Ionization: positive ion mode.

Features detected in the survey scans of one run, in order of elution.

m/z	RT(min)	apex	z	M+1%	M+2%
130.011	10.74	1.4e1	-	-	-
128.958	10.75	3.3e1	-	-	-
128.953	10.76	2.7e1	-	-	-
112.962	10.76	1.0e1	-	-	-
125.972	10.76	6.3e0	-	-	-
100.513	10.78	2.3e1	-	-	-
115.968	10.79	1.8e1	-	-	-
143.966	10.82	1.9e1	-	-	-
112.525	10.82	1.5e1	-	-	-
182.982	10.84	2.4e1	-	-	-
128.954	10.84	2.3e1	-	-	-
130.970	10.85	3.2e1	-	-	-
101.073	10.85	1.0e1	-	-	-
141.967	10.86	4.7e1	-	-	-
223.982	10.86	8.1e0	-	-	-
101.078	10.86	8.1e0	-	-	-
100.016	10.87	1.2e1	-	-	-
113.969	10.88	5.2e1	-	-	-
111.987	10.88	1.7e1	-	-	-
153.986	10.88	9.1e0	-	-	-
115.969	10.91	2.2e1	-	-	-
137.966	10.91	6.1e0	-	-	-
130.973	10.92	2.9e1	-	-	-
142.982	10.92	1.1e1	-	-	-
186.958	10.93	3.2e1	-	-	-
130.012	10.93	1.6e1	-	-	-
112.961	10.93	7.4e0	-	-	-
141.963	10.94	4.1e1	-	-	-
113.019	10.94	1.5e1	-	-	-
101.073	10.94	1.0e1	-	-	-
100.022	10.94	7.1e0	-	-	-
169.974	10.94	7.1e0	-	-	-
351.131	10.96	1.7e1	-	-	-
112.523	11.00	1.5e1	-	-	-
577.239	11.01	2.8e1	-	-	-
182.971	11.01	1.9e1	-	-	-
114.972	11.01	7.3e0	-	-	-
158.004	11.02	2.8e1	-	-	-
494.295	11.02	7.1e0	-	-	-
100.515	11.03	2.4e1	-	-	-
130.970	11.03	2.1e1	-	-	-
184.985	11.03	2.3e1	-	-	-
117.967	11.03	7.1e0	-	-	-
128.957	11.04	2.3e1	-	-	-
111.525	11.04	2.0e1	-	-	-
113.017	11.04	1.3e1	-	-	-
149.954	11.05	6.1e0	-	-	-
243.880	11.06	7.1e0	-	-	-
696.342	11.07	1.0e1	-	-	-
112.519	11.08	1.6e1	-	-	-
113.022	11.08	1.6e1	-	-	-
142.994	11.08	6.1e0	-	-	-
701.326	11.09	1.5e1	-	-	-
159.973	11.09	1.0e1	-	-	-
732.249	11.09	8.1e0	-	-	-
143.046	11.10	7.9e0	-	-	-
102.035	11.11	7.3e0	-	-	-
158.005	11.13	3.2e1	-	-	-
102.021	11.13	7.1e0	-	-	-
487.223	11.14	5.5e1	-	-	-
561.139	11.14	1.8e1	-	-	-
241.874	11.15	9.1e0	-	-	-
159.964	11.15	8.1e0	-	-	-
128.957	11.16	2.9e1	-	-	-
100.015	11.16	1.3e1	-	-	-
100.019	11.17	9.1e0	-	-	-
143.041	11.17	7.1e0	-	-	-
558.128	11.18	2.6e1	-	-	-
337.258	11.19	3.6e1	-	-	-
560.144	11.19	9.1e0	-	-	-
101.511	11.19	8.7e0	-	-	-
337.264	11.20	2.9e1	-	-	-
115.972	11.21	2.2e1	-	-	-
143.964	11.22	2.2e1	-	-	-
112.519	11.22	1.4e1	-	-	-
137.967	11.22	9.1e0	-	-	-
130.973	11.24	2.8e1	-	-	-
110.023	11.25	2.8e1	-	-	-
141.003	11.26	1.7e1	-	-	-
223.990	11.26	8.1e0	-	-	-
169.978	11.26	8.1e0	-	-	-
338.264	11.27	8.5e0	-	-	-
158.004	11.28	3.5e1	-	-	-
117.966	11.29	9.1e0	-	-	-
128.954	11.30	2.2e1	-	-	-
602.223	11.30	1.1e1	-	-	-
158.966	11.31	5.7e1	-	-	-
542.292	11.31	2.8e1	-	-	-
637.171	11.31	1.8e1	-	-	-
601.232	11.31	3.4e1	-	-	-
261.212	11.31	2.8e1	-	-	-
632.142	11.31	2.1e1	-	-	-
130.010	11.31	1.6e1	-	-	-
145.953	11.31	1.3e1	-	-	-
355.266	11.32	9.1e0	-	-	-
561.243	11.33	3.5e1	-	-	-
701.320	11.33	1.5e1	-	-	-
112.967	11.33	1.2e1	-	-	-
366.364	11.33	7.1e0	-	-	-
635.161	11.34	4.5e1	-	-	-
100.013	11.34	9.2e0	-	-	-
532.323	11.35	2.5e1	-	-	-
452.224	11.35	1.0e1	-	-	-
532.312	11.36	2.1e1	-	-	-
184.985	11.36	2.1e1	-	-	-
634.176	11.36	1.8e1	-	-	-
515.296	11.36	8.1e0	-	-	-
139.989	11.36	3.1e1	-	-	-
111.987	11.37	1.7e1	-	-	-
102.017	11.37	9.1e0	-	-	-
223.985	11.37	8.2e0	-	-	-
702.341	11.37	7.1e0	-	-	-
113.018	11.39	1.3e1	-	-	-
139.993	11.40	3.4e1	-	-	-
142.989	11.41	9.2e0	-	-	-
141.965	11.42	3.8e1	-	-	-
115.971	11.42	2.0e1	-	-	-
337.253	11.43	1.8e1	-	-	-
130.974	11.44	1.7e1	-	-	-
500.244	11.44	8.1e0	-	-	-
101.074	11.45	8.1e0	-	-	-
128.960	11.46	1.9e1	-	-	-
293.203	11.46	1.3e1	-	-	-
412.187	11.47	1.6e1	-	-	-
527.212	11.47	4.2e1	-	-	-
158.963	11.48	5.9e1	-	-	-
452.229	11.48	2.9e1	-	-	-
101.079	11.48	7.1e0	-	-	-
259.204	11.49	2.0e1	-	-	-
186.960	11.50	2.8e1	-	-	-
507.238	11.51	5.9e1	-	-	-
529.213	11.51	4.3e1	-	-	-
139.987	11.52	3.7e1	-	-	-
452.212	11.52	2.2e1	-	-	-
505.229	11.52	2.1e1	-	-	-
563.156	11.52	1.9e1	-	-	-
489.227	11.53	3.8e1	-	-	-
130.968	11.53	2.2e1	-	-	-
165.988	11.53	8.9e0	-	-	-
561.141	11.53	2.0e1	-	-	-
113.017	11.55	1.5e1	-	-	-
100.018	11.55	1.0e1	-	-	-
261.213	11.56	4.1e1	-	-	-
128.955	11.56	2.0e1	-	-	-
262.208	11.56	1.0e1	-	-	-
154.996	11.57	1.2e1	-	-	-
532.316	11.58	3.7e1	-	-	-
184.985	11.58	2.8e1	-	-	-
568.203	11.58	2.2e1	-	-	-
497.271	11.58	2.0e1	-	-	-
635.154	11.58	2.2e1	-	-	-
102.022	11.58	1.1e1	-	-	-
261.218	11.59	3.3e1	-	-	-
143.964	11.59	2.7e1	-	-	-
581.256	11.59	1.0e1	-	-	-
570.205	11.59	8.1e0	-	-	-
579.248	11.60	5.6e1	-	-	-
538.276	11.60	3.8e1	-	-	-
112.963	11.60	8.1e0	-	-	-
309.188	11.61	1.0e1	-	-	-
241.877	11.61	9.1e0	-	-	-
287.114	11.61	8.3e0	-	-	-
139.990	11.62	3.7e1	-	-	-
405.232	11.62	8.1e0	-	-	-
100.016	11.63	1.0e1	-	-	-
569.222	11.64	1.1e1	-	-	-
101.012	11.64	6.3e0	-	-	-
580.250	11.65	2.5e1	-	-	-
279.229	11.66	3.2e1	-	-	-
112.516	11.66	1.1e1	-	-	-
651.152	11.66	6.1e0	-	-	-
158.966	11.67	5.2e1	-	-	-
101.079	11.67	1.3e1	-	-	-
366.354	11.68	7.1e0	-	-	-
113.967	11.69	3.7e1	-	-	-
597.270	11.69	4.6e1	-	-	-
110.024	11.69	3.3e1	-	-	-
113.522	11.69	6.1e0	-	-	-
619.247	11.71	2.4e1	-	-	-
128.951	11.72	1.9e1	-	-	-
100.514	11.73	3.8e1	-	-	-
112.520	11.73	1.4e1	-	-	-
111.523	11.74	2.9e1	-	-	-
245.867	11.74	6.7e0	-	-	-
112.969	11.75	9.1e0	-	-	-
113.972	11.75	3.4e1	-	-	-
186.966	11.75	2.3e1	-	-	-
184.982	11.77	2.9e1	-	-	-
522.256	11.78	4.3e1	-	-	-
130.971	11.78	1.9e1	-	-	-
130.015	11.78	1.6e1	-	-	-
243.872	11.78	7.9e0	-	-	-
145.951	11.80	1.5e1	-	-	-
153.959	11.80	9.7e0	-	-	-
522.248	11.80	4.7e1	-	-	-
110.025	11.80	2.7e1	-	-	-
113.019	11.80	1.9e1	-	-	-
158.963	11.81	5.1e1	-	-	-
128.956	11.81	2.2e1	-	-	-
101.074	11.81	1.4e1	-	-	-
115.968	11.82	2.0e1	-	-	-
165.988	11.82	9.3e0	-	-	-
171.993	11.84	7.9e0	-	-	-
142.995	11.85	9.1e0	-	-	-
144.986	11.85	8.0e0	-	-	-
496.317	11.85	4.0e1	-	-	-
130.968	11.89	1.8e1	-	-	-
137.968	11.89	7.1e0	-	-	-
141.964	11.90	3.7e1	-	-	-
433.207	11.91	2.6e1	-	-	-
529.234	11.91	1.7e1	-	-	-
115.968	11.91	1.8e1	-	-	-
489.240	11.92	4.8e1	-	-	-
261.214	11.93	1.8e1	-	-	-
165.984	11.93	1.3e1	-	-	-
111.985	11.93	1.2e1	-	-	-
143.965	11.94	3.3e1	-	-	-
489.233	11.96	3.4e1	-	-	-
184.984	11.96	3.2e1	-	-	-
111.523	11.96	2.9e1	-	-	-
158.004	11.96	2.8e1	-	-	-
130.975	11.96	1.6e1	-	-	-
110.023	11.97	3.1e1	-	-	-
434.224	11.97	8.3e0	-	-	-
241.879	11.99	1.7e1	-	-	-
101.081	11.99	1.1e1	-	-	-
182.969	12.00	3.1e1	-	-	-
528.371	12.00	7.0e0	-	-	-
100.512	12.02	3.3e1	-	-	-
112.521	12.02	1.8e1	-	-	-
184.989	12.02	2.8e1	-	-	-
137.965	12.02	8.1e0	-	-	-
100.019	12.03	1.4e1	-	-	-
445.280	12.04	1.7e1	-	-	-
110.020	12.05	2.2e1	-	-	-
402.283	12.05	9.1e0	-	-	-
273.167	12.05	8.1e0	-	-	-
143.961	12.06	3.0e1	-	-	-
158.007	12.06	2.7e1	-	-	-
128.956	12.07	2.3e1	-	-	-
130.969	12.07	1.7e1	-	-	-
110.523	12.07	7.1e0	-	-	-
241.884	12.08	1.2e1	-	-	-
139.993	12.09	4.4e1	-	-	-
141.965	12.10	3.9e1	-	-	-
117.965	12.11	1.2e1	-	-	-
101.515	12.11	7.1e0	-	-	-
143.964	12.12	3.6e1	-	-	-
145.967	12.12	1.2e1	-	-	-
140.959	12.13	1.3e1	-	-	-
262.133	12.13	1.2e1	-	-	-
101.016	12.13	6.1e0	-	-	-
115.969	12.13	2.6e1	-	-	-
142.993	12.13	1.4e1	-	-	-
137.971	12.13	1.2e1	-	-	-
110.023	12.14	3.0e1	-	-	-
186.967	12.14	2.9e1	-	-	-
113.019	12.14	2.2e1	-	-	-
278.166	12.14	9.6e0	-	-	-
223.991	12.15	1.8e1	-	-	-
101.512	12.16	9.1e0	-	-	-
112.975	12.16	8.1e0	-	-	-
128.952	12.17	1.7e1	-	-	-
114.019	12.17	8.1e0	-	-	-
297.119	12.17	7.1e0	-	-	-
480.283	12.18	1.4e1	-	-	-
140.963	12.18	8.1e0	-	-	-
185.985	12.18	7.1e0	-	-	-
277.177	12.18	3.8e1	-	-	-
243.882	12.18	1.2e1	-	-	-
223.984	12.19	1.6e1	-	-	-
165.986	12.19	1.4e1	-	-	-
262.139	12.20	1.7e1	-	-	-
619.249	12.20	8.2e0	-	-	-
146.987	12.20	8.1e0	-	-	-
524.331	12.21	8.1e0	-	-	-
158.960	12.22	4.5e1	-	-	-
100.514	12.22	4.0e1	-	-	-
111.525	12.23	3.6e1	-	-	-
144.984	12.23	1.6e1	-	-	-
137.969	12.23	1.2e1	-	-	-
112.521	12.24	2.5e1	-	-	-
117.963	12.24	1.1e1	-	-	-
184.984	12.24	4.0e1	-	-	-
101.013	12.24	7.1e0	-	-	-
149.959	12.26	9.1e0	-	-	-
158.006	12.27	2.4e1	-	-	-
128.959	12.27	1.3e1	-	-	-
140.998	12.28	2.2e1	-	-	-
115.971	12.29	3.3e1	-	-	-
186.976	12.31	3.1e1	-	-	-
130.965	12.31	1.9e1	-	-	-
101.511	12.32	7.1e0	-	-	-
455.204	12.33	6.2e0	-	-	-
139.993	12.34	5.2e1	-	-	-
143.962	12.34	3.8e1	-	-	-
335.244	12.35	2.1e1	-	-	-
158.962	12.35	4.1e1	-	-	-
100.017	12.35	1.7e1	-	-	-
110.022	12.36	3.1e1	-	-	-
145.959	12.37	1.9e1	-	-	-
110.527	12.37	1.0e1	-	-	-
101.014	12.39	8.1e0	-	-	-
102.515	12.40	9.1e0	-	-	-
130.012	12.41	1.4e1	-	-	-
149.952	12.41	8.7e0	-	-	-
113.971	12.42	2.3e1	-	-	-
335.248	12.43	3.0e1	-	-	-
158.003	12.43	2.3e1	-	-	-
128.960	12.43	1.7e1	-	-	-
101.073	12.43	1.5e1	-	-	-
313.882	12.43	9.1e0	-	-	-
117.967	12.44	1.0e1	-	-	-
126.969	12.44	6.4e0	-	-	-
144.993	12.46	8.9e0	-	-	-
178.998	12.47	1.1e1	-	-	-
101.511	12.47	8.7e0	-	-	-
142.991	12.49	1.5e1	-	-	-
114.021	12.49	6.1e0	-	-	-
125.973	12.51	1.5e1	-	-	-
101.514	12.51	9.1e0	-	-	-
284.910	12.51	8.1e0	-	-	-
101.079	12.51	1.2e1	-	-	-
130.011	12.52	1.1e1	-	-	-
124.961	12.52	9.1e0	-	-	-
144.987	12.53	1.2e1	-	-	-
113.970	12.54	3.0e1	-	-	-
523.327	12.55	2.3e1	-	-	-
140.996	12.56	2.6e1	-	-	-
128.955	12.56	1.6e1	-	-	-
142.995	12.56	1.4e1	-	-	-
114.018	12.57	6.3e0	-	-	-
143.048	12.57	6.1e0	-	-	-
101.008	12.58	7.1e0	-	-	-
184.986	12.59	3.9e1	-	-	-
115.970	12.59	3.0e1	-	-	-
144.991	12.59	1.0e1	-	-	-
116.976	12.59	7.1e0	-	-	-
101.075	12.61	1.5e1	-	-	-
149.025	12.62	3.8e1	-	-	-
639.125	12.62	7.1e0	-	-	-
165.986	12.62	1.5e1	-	-	-
137.964	12.63	1.4e1	-	-	-
143.964	12.64	3.9e1	-	-	-
158.966	12.64	3.1e1	-	-	-
100.019	12.64	1.6e1	-	-	-
195.992	12.64	7.1e0	-	-	-
159.975	12.64	7.1e0	-	-	-
117.965	12.65	1.6e1	-	-	-
110.522	12.65	8.1e0	-	-	-
158.004	12.67	2.1e1	-	-	-
138.975	12.67	6.1e0	-	-	-
143.962	12.68	3.1e1	-	-	-
100.959	12.68	8.1e0	-	-	-
110.024	12.68	3.1e1	-	-	-
144.982	12.68	1.2e1	-	-	-
158.961	12.69	4.2e1	-	-	-
128.953	12.69	1.2e1	-	-	-
117.959	12.69	8.1e0	-	-	-
429.287	12.69	6.1e0	-	-	-
242.880	12.70	7.1e0	-	-	-
130.012	12.71	1.2e1	-	-	-
112.522	12.72	2.5e1	-	-	-
100.015	12.72	9.7e0	-	-	-
139.992	12.73	5.4e1	-	-	-
140.995	12.73	3.3e1	-	-	-
130.017	12.76	1.3e1	-	-	-
182.966	12.77	2.8e1	-	-	-
149.024	12.77	1.3e1	-	-	-
113.967	12.78	2.7e1	-	-	-
113.020	12.78	2.5e1	-	-	-
144.992	12.78	1.1e1	-	-	-
130.972	12.78	1.1e1	-	-	-
284.897	12.79	1.0e1	-	-	-
112.972	12.79	8.0e0	-	-	-
429.292	12.79	6.1e0	-	-	-
117.964	12.79	1.2e1	-	-	-
143.965	12.80	3.4e1	-	-	-
154.965	12.80	1.7e1	-	-	-
335.240	12.81	1.1e1	-	-	-
153.966	12.82	1.2e1	-	-	-
100.015	12.83	1.2e1	-	-	-
301.134	12.83	6.3e0	-	-	-
130.967	12.84	9.1e0	-	-	-
101.014	12.84	8.8e0	-	-	-
147.965	12.84	6.1e0	-	-	-
115.972	12.85	2.6e1	-	-	-
110.021	12.85	2.3e1	-	-	-
117.969	12.85	1.1e1	-	-	-
111.979	12.85	8.2e0	-	-	-
154.962	12.86	9.7e0	-	-	-
184.984	12.87	5.9e1	1	14	-
335.257	12.88	1.3e1	-	-	-
141.001	12.89	2.3e1	-	-	-
149.954	12.90	6.4e0	-	-	-
130.011	12.90	6.1e0	-	-	-
113.017	12.91	2.4e1	-	-	-
101.013	12.92	1.0e1	-	-	-
161.971	12.92	6.2e0	-	-	-
114.017	12.93	8.1e0	-	-	-
